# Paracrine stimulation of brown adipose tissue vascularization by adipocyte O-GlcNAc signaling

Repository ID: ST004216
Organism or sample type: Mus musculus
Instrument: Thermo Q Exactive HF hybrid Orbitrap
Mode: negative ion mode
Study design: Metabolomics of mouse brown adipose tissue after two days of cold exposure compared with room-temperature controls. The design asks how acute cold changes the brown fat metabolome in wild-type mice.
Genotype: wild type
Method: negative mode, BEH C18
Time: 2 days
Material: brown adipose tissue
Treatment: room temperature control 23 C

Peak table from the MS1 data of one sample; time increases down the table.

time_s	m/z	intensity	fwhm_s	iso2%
61	283.068	8.9e4	4	-
61	250.951	4.7e4	5	-
61	165.040	3.6e4	16	-
61	217.119	3.6e4	5	-
61	100.934	2.8e4	11	-
61	220.107	2.0e4	6	-
61	140.010	2.0e4	5	-
61	99.009	1.9e4	55	-
61	183.016	1.8e4	4	-
61	115.004	1.6e4	25	-
61	82.954	1.3e4	13	-
61	172.025	1.3e4	5	-
62	325.041	2.7e5	5	-
62	214.022	1.6e5	6	-
62	303.059	8.1e4	4	-
62	144.067	4.1e4	13	-
62	208.985	3.0e4	6	-
62	150.514	2.5e4	3	-
62	151.540	2.3e4	3	-
62	362.077	1.8e4	4	-
62	111.009	1.7e4	28	-
63	108.020	2.3e5	6	23
63	310.096	2.2e4	7	-
63	270.985	2.0e4	4	-
63	115.921	1.9e4	19	-
63	280.984	1.5e4	5	-
64	243.054	1.7e4	10	-
65	152.035	2.8e4	6	-
65	396.099	2.4e4	8	-
65	130.084	2.4e4	5	-
65	151.040	2.3e4	9	-
65	130.078	1.5e4	10	-
66	176.039	8.9e4	6	-
66	115.040	8.2e4	6	-
66	116.929	6.2e4	17	-
66	192.034	4.2e4	10	-
66	197.032	2.7e4	17	-
66	181.051	2.3e4	9	-
66	280.036	1.8e4	4	-
66	420.108	1.7e4	4	-
